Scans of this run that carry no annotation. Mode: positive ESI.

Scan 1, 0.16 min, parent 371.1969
{"masses": [59.0609, 101.0566, 111.0411, 128.9486, 129.0508, 147.0604, 166.9483, 241.1729, 259.1847, 268.2551, 268.9685, 354.3670], "heights": [100, 5, 6, 5, 17, 6, 5, 6, 6, 6, 32, 4]}

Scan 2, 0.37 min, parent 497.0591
{"masses": [112.8925, 114.8897, 136.9358, 177.0374, 179.0343, 218.9364, 230.0387, 234.9089, 283.0399, 285.0382, 300.9360, 316.9102, 332.8822, 336.0450, 338.0401, 391.0407, 398.9127, 444.0429], "heights": [41, 30, 81, 84, 39, 59, 16, 32, 41, 50, 22, 73, 11, 56, 100, 26, 23, 19]}

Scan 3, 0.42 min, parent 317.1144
{"masses": [136.9400, 218.9429, 234.9169, 317.1146], "heights": [100, 43, 22, 11]}

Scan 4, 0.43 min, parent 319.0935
{"masses": [136.9403, 138.9380, 218.9429, 220.9417, 236.9151, 319.0977], "heights": [58, 100, 26, 50, 34, 99]}

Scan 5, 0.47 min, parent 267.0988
{"masses": [69.0356, 77.0356, 93.0780, 94.9305, 112.8937, 116.8875, 121.0659, 147.0728, 166.9535, 168.9533, 207.0154, 207.1008, 209.0624, 221.1882, 249.1056, 249.1833, 250.1169, 267.0989], "heights": [2, 2, 1, 2, 1, 1, 2, 2, 1, 1, 2, 3, 3, 1, 1, 6, 3, 100]}

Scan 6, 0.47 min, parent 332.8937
{"masses": [136.9396, 234.9163, 332.8936], "heights": [100, 90, 39]}

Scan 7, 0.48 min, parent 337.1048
{"masses": [59.0627, 112.8954, 114.8902, 136.9431, 138.9373, 140.9371, 176.8726, 178.8696, 236.9171, 238.9165, 239.0598, 239.1550, 254.8566, 255.0110, 255.0915, 255.1059, 277.1434, 337.1054], "heights": [4, 5, 2, 4, 12, 2, 3, 3, 8, 9, 4, 3, 7, 2, 7, 2, 2, 100]}

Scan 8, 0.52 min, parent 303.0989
{"masses": [94.9290, 112.8945, 122.9249, 136.9404, 138.9386, 160.9044, 202.9629, 204.9311, 218.9360, 220.8990, 220.9414, 220.9913, 226.1543, 243.0110, 258.9350, 268.1967, 285.1458, 286.1736], "heights": [17, 10, 22, 48, 100, 10, 8, 16, 18, 11, 61, 8, 6, 8, 25, 6, 6, 8]}

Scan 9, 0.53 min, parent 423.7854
{"masses": [93.0675, 99.0799, 114.8944, 138.9364, 221.1571, 223.1640, 231.9903, 266.1649, 326.1426, 347.0187, 379.9570, 389.2740], "heights": [22, 15, 17, 100, 80, 46, 12, 75, 35, 93, 75, 76]}

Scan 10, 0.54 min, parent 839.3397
{"masses": [425.1352, 453.1657, 839.3392], "heights": [49, 100, 13]}

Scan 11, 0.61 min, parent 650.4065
{"masses": [119.0868, 219.1732, 415.2092, 432.2484, 437.1893, 438.2086, 453.1683, 454.1671, 455.1722, 492.1244, 650.4045], "heights": [2, 43, 17, 3, 3, 3, 17, 49, 3, 4, 100]}

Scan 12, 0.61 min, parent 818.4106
{"masses": [119.0842, 281.1368, 387.1786, 404.2059, 415.2112, 432.2377, 818.4113], "heights": [10, 5, 25, 19, 100, 59, 38]}

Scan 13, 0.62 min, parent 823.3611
{"masses": [409.1627, 437.1936, 453.1680, 823.3655], "heights": [24, 100, 7, 46]}

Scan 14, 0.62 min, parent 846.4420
{"masses": [119.0853, 281.1380, 415.2104, 432.2369, 846.4413], "heights": [12, 9, 100, 49, 21]}

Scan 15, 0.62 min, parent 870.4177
{"masses": [453.1673, 454.1715, 455.1685, 456.1703], "heights": [21, 44, 100, 82]}

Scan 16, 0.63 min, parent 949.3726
{"masses": [453.1666, 535.1674, 889.3528, 949.3701], "heights": [100, 34, 12, 45]}

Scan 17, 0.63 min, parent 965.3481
{"masses": [453.1662, 551.1412, 867.3661, 905.3270, 965.3519], "heights": [100, 26, 11, 9, 35]}

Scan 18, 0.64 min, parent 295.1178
{"masses": [105.0688, 127.0362, 133.0637, 136.9377, 149.0208, 151.0728, 161.0935, 162.1012, 179.1431, 212.0400, 231.2111, 241.1965, 247.1035, 249.2131, 277.1061, 277.2155, 278.1894, 295.1215], "heights": [14, 5, 100, 7, 11, 9, 6, 13, 5, 4, 5, 6, 7, 4, 7, 45, 7, 67]}

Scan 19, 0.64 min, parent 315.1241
{"masses": [105.0344, 149.0590, 315.1257], "heights": [15, 100, 17]}

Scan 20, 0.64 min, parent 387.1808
{"masses": [105.0698, 121.0658, 147.0650, 175.0149, 231.0744, 267.1234, 275.0684, 331.1286, 387.1857], "heights": [53, 10, 2, 12, 2, 6, 4, 41, 100]}

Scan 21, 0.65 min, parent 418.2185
{"masses": [107.0845, 119.0849, 120.0889, 121.0907, 122.0945, 134.0642, 135.0818, 136.0807, 282.1431, 283.1434, 284.1511, 401.1960, 418.2192], "heights": [2, 41, 37, 11, 2, 2, 4, 4, 2, 2, 3, 3, 100]}

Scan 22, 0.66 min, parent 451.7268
{"masses": [93.0718, 159.1105, 183.0462, 277.2121, 295.2371, 339.2574, 381.2892, 405.3295, 405.3466, 416.3226, 417.3062, 417.3291, 433.3346, 435.2794, 435.2990, 435.3217], "heights": [24, 15, 8, 10, 21, 45, 60, 12, 12, 100, 75, 38, 68, 13, 58, 51]}

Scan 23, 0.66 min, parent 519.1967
{"masses": [437.1938, 459.1667, 519.1977], "heights": [100, 4, 20]}

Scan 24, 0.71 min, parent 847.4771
{"masses": [119.0854, 281.1381, 415.2108, 416.2150, 432.2373, 433.2413], "heights": [14, 8, 100, 98, 50, 51]}

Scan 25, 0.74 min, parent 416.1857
{"masses": [119.0853, 120.0886, 135.0801, 136.0833, 281.1384, 282.1417], "heights": [100, 66, 16, 10, 4, 7]}

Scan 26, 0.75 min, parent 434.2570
{"masses": [119.0856, 120.0889, 121.0924, 135.0801, 136.0835, 137.0852, 282.1425, 283.1436, 416.2177, 417.2184], "heights": [37, 25, 7, 15, 10, 5, 6, 8, 5, 100]}

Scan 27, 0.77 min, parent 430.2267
{"masses": [83.0499, 111.0428, 119.0843, 120.0877, 133.0650, 135.0789, 151.0744, 245.1168, 263.1306, 279.1234, 314.1246, 349.3278, 370.1866, 377.3079, 395.1859, 395.3146, 413.1941, 430.2253], "heights": [4, 12, 23, 5, 82, 6, 18, 8, 69, 91, 7, 5, 10, 7, 40, 7, 100, 96]}

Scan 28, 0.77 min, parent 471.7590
{"masses": [59.0603, 95.0810, 151.1098, 177.1163, 317.2786, 328.2061, 390.3448, 394.2025, 412.2158, 412.2324, 436.3194, 436.3415, 453.3596, 454.1563, 454.3534, 454.3805, 455.3392], "heights": [7, 6, 36, 23, 42, 32, 12, 35, 18, 12, 37, 25, 62, 62, 100, 37, 25]}

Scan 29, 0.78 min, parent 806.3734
{"masses": [333.2008, 391.1769, 392.1700, 392.2713, 437.1931, 438.1950, 806.3707], "heights": [7, 9, 6, 15, 78, 100, 65]}

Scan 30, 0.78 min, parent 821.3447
{"masses": [407.1382, 437.1945, 453.1664, 821.3463], "heights": [16, 8, 100, 23]}

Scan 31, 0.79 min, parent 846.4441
{"masses": [119.0854, 281.1373, 415.2103, 432.2367, 846.4400], "heights": [9, 7, 100, 32, 18]}

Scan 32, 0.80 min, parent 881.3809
{"masses": [453.1660, 467.1816, 881.3822], "heights": [27, 100, 28]}

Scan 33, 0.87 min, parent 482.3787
{"masses": [279.2332, 315.2322, 383.3318, 387.3304, 393.3186, 401.3407, 405.3368, 411.3272, 419.3511, 422.2224, 429.3375, 447.3480, 465.3577, 482.3808], "heights": [8, 8, 6, 13, 6, 24, 4, 38, 12, 6, 77, 96, 100, 57]}

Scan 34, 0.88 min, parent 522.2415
{"masses": [260.9935, 337.0250, 385.1664, 393.0866, 449.1504, 505.2214, 522.2440], "heights": [5, 8, 8, 36, 100, 30, 30]}

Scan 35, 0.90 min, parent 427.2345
{"masses": [59.0630, 89.0649, 119.0845, 149.0303, 205.1591, 282.9969, 284.1728, 363.3108, 363.3348, 367.3248, 373.3137, 381.3068, 391.3312, 409.2044, 409.3443, 410.3177, 410.3366, 427.2354], "heights": [17, 1, 5, 1, 1, 1, 3, 2, 2, 1, 2, 1, 7, 1, 2, 6, 3, 100]}

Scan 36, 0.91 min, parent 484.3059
{"masses": [88.1129, 315.2648, 331.2570, 349.2702, 371.3338, 389.3392, 395.3247, 403.3584, 413.3432, 431.3523, 449.3623, 467.3717, 484.3078], "heights": [30, 2, 2, 2, 3, 5, 2, 23, 19, 37, 31, 34, 100]}

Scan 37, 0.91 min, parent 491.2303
{"masses": [59.0627, 133.0604, 249.1877, 319.2309, 322.1857, 339.2689, 340.1742, 403.3669, 409.1808, 431.1457, 431.3479, 432.2359, 437.3401, 455.3521, 456.3651, 473.3645, 474.3658, 491.2319], "heights": [16, 2, 1, 1, 2, 1, 2, 2, 3, 2, 3, 2, 6, 9, 2, 16, 2, 100]}

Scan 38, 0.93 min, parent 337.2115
{"masses": [59.0629, 133.0647, 159.1168, 187.1118, 216.9456, 279.0901, 337.2165], "heights": [47, 6, 3, 3, 2, 3, 100]}

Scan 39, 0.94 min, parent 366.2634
{"masses": [88.1132, 279.0958, 366.2639], "heights": [100, 5, 40]}

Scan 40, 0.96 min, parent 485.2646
{"masses": [59.0628, 71.0614, 88.1132, 89.1162, 279.2270, 318.2508, 390.3506, 396.3466, 404.3610, 414.3417, 422.3748, 431.3571, 432.3531, 449.3574, 450.3667, 467.3687, 467.3901, 468.3772], "heights": [13, 29, 41, 9, 7, 6, 9, 7, 64, 39, 8, 9, 100, 11, 82, 10, 10, 85]}

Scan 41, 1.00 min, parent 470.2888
{"masses": [74.0980, 88.1120, 184.0747, 185.0763, 279.2310, 291.2717, 327.2052, 371.3278, 389.3405, 399.3249, 407.3458, 411.1118, 416.3560, 417.3402, 434.3745, 435.3462, 452.3140, 453.3524], "heights": [7, 9, 12, 8, 6, 9, 7, 7, 100, 17, 11, 8, 11, 61, 13, 74, 7, 97]}

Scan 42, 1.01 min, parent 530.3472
{"masses": [74.0979, 88.1137, 119.0833, 132.1396, 133.0849, 281.2424, 299.2525, 305.2469, 319.2653, 459.3850, 474.1439, 477.3401, 477.3974, 495.3976, 513.2556, 513.2864, 513.4045, 530.3460], "heights": [3, 7, 1, 1, 1, 1, 1, 1, 2, 3, 2, 2, 9, 14, 1, 2, 14, 100]}

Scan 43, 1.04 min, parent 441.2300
{"masses": [59.0633, 119.0839, 283.1696, 284.1771, 321.2256, 359.2029, 363.3147, 369.3117, 377.3395, 381.2596, 387.3350, 388.2838, 405.3344, 405.3457, 423.3317, 424.2476, 424.3356, 441.2355], "heights": [30, 17, 10, 24, 10, 20, 11, 11, 16, 14, 13, 11, 39, 19, 13, 17, 31, 100]}

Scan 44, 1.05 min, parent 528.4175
{"masses": [89.0592, 133.0858, 177.1143, 223.1748, 279.2342, 315.2522, 349.3215, 353.3133, 363.2943, 371.2302, 379.2951, 429.3863, 457.3656, 475.3784, 493.3885, 511.2745, 511.3945, 528.4114], "heights": [2, 4, 4, 2, 3, 2, 2, 2, 3, 12, 3, 3, 4, 12, 17, 2, 37, 100]}

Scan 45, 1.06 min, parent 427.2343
{"masses": [59.0620, 88.1114, 91.0604, 119.0866, 133.0645, 185.1234, 189.1219, 293.1399, 293.2414, 344.9856, 391.3122, 409.3080, 409.3335, 409.3550, 410.1866, 410.2780, 410.3552, 427.2365], "heights": [23, 1, 1, 7, 1, 2, 1, 1, 1, 2, 2, 2, 5, 1, 1, 1, 1, 100]}

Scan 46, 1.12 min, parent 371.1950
{"masses": [59.0625, 111.0511, 133.0648, 142.0786, 145.1046, 157.1017, 185.1260, 203.1403, 268.2611, 310.9094, 336.2587, 353.2082, 353.2918, 353.3143, 354.2807, 371.1970], "heights": [81, 4, 4, 5, 9, 13, 4, 6, 8, 4, 4, 6, 4, 5, 12, 100]}

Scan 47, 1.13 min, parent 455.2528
{"masses": [59.0629, 391.3511, 391.3759, 395.2038, 395.3551, 401.3498, 419.3409, 419.3553, 437.3593, 438.3394, 453.7175, 455.2527], "heights": [36, 2, 2, 2, 3, 3, 3, 4, 3, 2, 2, 100]}

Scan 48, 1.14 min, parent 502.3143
{"masses": [59.0627, 88.0780, 88.1131, 169.1205, 187.1344, 205.1390, 263.2385, 281.2536, 361.2812, 413.3330, 415.2188, 420.1930, 431.3549, 449.3600, 467.3574, 467.3793, 485.3857, 502.3077], "heights": [2, 3, 18, 3, 2, 2, 3, 3, 2, 2, 2, 2, 2, 3, 2, 4, 13, 100]}

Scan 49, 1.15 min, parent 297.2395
{"masses": [122.0328, 149.0227, 149.1298, 150.0256, 205.0844, 206.0873, 261.2193, 279.2326, 280.1603, 297.2430], "heights": [4, 100, 4, 96, 7, 24, 9, 24, 38, 38]}

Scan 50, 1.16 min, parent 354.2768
{"masses": [59.0603, 59.0646, 88.1128, 103.0786, 119.0869, 133.0659, 175.1283, 253.1518, 266.0246, 271.9366, 301.2510, 319.2708, 337.1700, 337.1862, 337.2049, 337.2741, 337.3060, 354.2730], "heights": [4, 8, 90, 6, 6, 9, 9, 14, 5, 5, 7, 17, 13, 4, 9, 21, 7, 100]}

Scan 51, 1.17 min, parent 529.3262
{"masses": [59.0625, 88.1106, 346.2926, 349.3115, 350.3090, 352.2632, 371.2478, 469.1644, 470.1778, 470.2298, 476.3672, 476.3918, 494.3909, 494.4142, 511.3927, 512.2996, 512.3946, 529.3258], "heights": [5, 1, 2, 1, 2, 2, 2, 1, 1, 2, 1, 6, 11, 1, 2, 2, 15, 100]}

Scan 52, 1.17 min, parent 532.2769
{"masses": [104.1062, 262.1952, 277.2163, 307.1764, 317.2792, 403.2289, 415.2104, 473.2092, 497.3571, 515.3638, 530.5755, 532.2787], "heights": [2, 1, 1, 1, 1, 1, 1, 13, 1, 4, 1, 100]}

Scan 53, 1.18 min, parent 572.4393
{"masses": [89.0589, 125.0002, 179.1441, 184.0733, 239.1684, 256.1873, 279.2174, 295.2229, 415.2651, 452.2553, 501.3961, 506.2986, 519.3945, 537.4196, 553.6396, 555.4090, 555.4456, 572.4401], "heights": [3, 4, 4, 61, 15, 3, 3, 6, 3, 4, 6, 4, 8, 20, 3, 27, 6, 100]}

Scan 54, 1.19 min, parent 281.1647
{"masses": [123.0343, 149.0227, 150.0264, 151.0282, 205.0884, 206.0877, 207.0919, 263.2354, 281.1686], "heights": [4, 67, 87, 100, 6, 7, 19, 6, 33]}

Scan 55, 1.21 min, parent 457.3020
{"masses": [59.0632, 88.1112, 119.0888, 133.1041, 135.0797, 156.1343, 161.1311, 337.2108, 399.2546, 403.3530, 404.3325, 421.3762, 422.3319, 422.3594, 439.3721, 440.2039, 440.3436, 457.2990], "heights": [18, 2, 3, 3, 2, 2, 8, 3, 5, 2, 4, 2, 3, 2, 3, 8, 3, 100]}

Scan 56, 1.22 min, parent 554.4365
{"masses": [221.1550, 279.2347, 347.2997, 355.2652, 373.2659, 389.3291, 389.3538, 409.2897, 413.2703, 423.3012, 465.3777, 483.3824, 494.3260, 496.3210, 501.3934, 519.4051, 537.4136, 542.3364], "heights": [5, 6, 8, 5, 5, 7, 5, 5, 18, 4, 10, 13, 7, 10, 41, 100, 68, 4]}

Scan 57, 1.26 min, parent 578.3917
{"masses": [184.0729, 502.3301, 520.3397, 578.3906], "heights": [12, 5, 100, 21]}

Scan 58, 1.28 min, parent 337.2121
{"masses": [59.0627, 279.0968, 337.2111], "heights": [100, 4, 76]}

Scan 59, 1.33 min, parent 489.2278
{"masses": [59.0627, 105.0734, 119.0855, 120.0892, 282.1410, 303.2243, 415.2099, 416.2185, 418.3871, 431.1761, 431.2009, 433.1522, 436.3701, 436.3967, 471.3444, 472.2762, 472.3531, 489.2267], "heights": [22, 1, 4, 1, 1, 2, 1, 7, 2, 1, 1, 1, 1, 1, 1, 13, 1, 100]}

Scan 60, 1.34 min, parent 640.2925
{"masses": [203.0071, 337.2800, 360.0355, 362.1852, 477.1713, 483.2312, 483.2582, 499.2250, 507.2314, 537.1889, 537.2138, 542.3237, 558.2940, 566.3439, 580.2844, 605.4175, 638.2404, 640.2933], "heights": [2, 3, 2, 3, 4, 4, 6, 6, 2, 14, 3, 36, 35, 3, 6, 2, 2, 100]}

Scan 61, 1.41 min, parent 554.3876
{"masses": [184.0737, 496.3411, 519.4039, 537.4159], "heights": [36, 100, 9, 7]}

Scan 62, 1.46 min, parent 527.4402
{"masses": [59.0631, 113.0968, 219.1711, 386.2776, 467.2566, 468.2789, 492.3806, 509.2835, 510.3081, 527.4385], "heights": [19, 3, 2, 3, 1, 2, 1, 1, 1, 100]}

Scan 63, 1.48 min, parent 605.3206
{"masses": [59.0620, 184.0736, 317.1774, 529.3495, 545.3126, 546.3510, 547.3563, 605.3164], "heights": [4, 3, 3, 1, 6, 4, 26, 100]}

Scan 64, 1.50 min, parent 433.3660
{"masses": [119.0848, 120.0881, 135.0805, 136.0828, 281.1364, 282.1418, 415.3581, 416.2128, 433.3637], "heights": [29, 15, 14, 8, 4, 7, 16, 100, 33]}

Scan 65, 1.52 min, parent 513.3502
{"masses": [89.0612, 133.0855, 134.0890, 177.1110, 178.1143, 327.2016, 328.2057, 442.3806, 460.3869, 477.3802, 478.3942, 495.4038, 496.3990, 513.3492], "heights": [15, 29, 9, 15, 5, 85, 100, 9, 13, 4, 20, 6, 69, 57]}

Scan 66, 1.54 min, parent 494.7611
{"masses": [104.1058, 107.0908, 119.0820, 184.0740, 229.0003, 259.2146, 435.1829, 435.2079, 440.3404, 440.3707, 441.3636, 458.3583, 458.3764, 459.3409, 459.3817, 476.3861, 477.3770, 477.3963], "heights": [15, 14, 14, 100, 20, 11, 7, 14, 14, 21, 55, 7, 7, 21, 14, 74, 68, 79]}

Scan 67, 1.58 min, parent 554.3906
{"masses": [184.0735, 478.3279, 496.3380, 554.3921], "heights": [13, 9, 100, 15]}

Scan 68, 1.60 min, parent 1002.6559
{"masses": [104.1075, 459.2470, 496.3396, 510.3463, 518.3192, 534.2941, 754.9890, 755.4896, 991.6713, 992.6904, 999.4464, 1002.6554], "heights": [1, 1, 4, 1, 5, 12, 1, 1, 12, 2, 1, 100]}

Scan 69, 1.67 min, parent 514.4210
{"masses": [89.0603, 133.0860, 134.0894, 135.0897, 177.1125, 178.1154, 179.1167, 284.1761, 327.2015, 328.2053, 329.2069, 414.7622, 443.3869, 458.1565, 461.3989, 479.4044, 497.3991, 514.4196], "heights": [3, 4, 2, 1, 2, 1, 1, 1, 5, 12, 15, 1, 4, 1, 3, 3, 12, 100]}

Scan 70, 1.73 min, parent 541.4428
{"masses": [104.1083, 184.0744, 281.2436, 317.2731, 445.1900, 452.3960, 457.1995, 470.4030, 487.4128, 488.4051, 504.3290, 504.3503, 505.4188, 506.4362, 511.7970, 523.3635, 523.4329, 524.4393], "heights": [14, 16, 16, 15, 5, 5, 12, 6, 6, 8, 6, 13, 33, 21, 7, 6, 100, 21]}

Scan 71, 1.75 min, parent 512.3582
{"masses": [89.0610, 133.0854, 177.1126, 184.0725, 185.0766, 186.0788, 221.1369, 283.1793, 327.2008, 441.3754, 459.3798, 477.3937, 495.3913, 512.3533], "heights": [13, 25, 13, 21, 9, 8, 4, 5, 100, 6, 9, 22, 95, 41]}

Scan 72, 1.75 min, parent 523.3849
{"masses": [104.1076, 105.1110, 124.9998, 184.0733, 185.0766, 340.2943, 505.3487], "heights": [21, 6, 6, 100, 27, 5, 60]}

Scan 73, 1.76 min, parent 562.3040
{"masses": [59.0648, 104.1071, 281.1857, 282.1759, 431.3078, 502.2579, 503.2384, 527.4064, 545.2475, 545.4157, 560.5216, 562.3091], "heights": [1, 2, 1, 1, 1, 1, 10, 2, 1, 2, 1, 100]}

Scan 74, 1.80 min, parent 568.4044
{"masses": [184.0735, 510.3546, 568.4116], "heights": [29, 100, 25]}

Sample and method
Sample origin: Homo sapiens
Method: reversed-phase LC-MS QTOF positive mode
Neuropathy: no neuropathy
Material: plasma
Clinical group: Pre-diabetic
Project: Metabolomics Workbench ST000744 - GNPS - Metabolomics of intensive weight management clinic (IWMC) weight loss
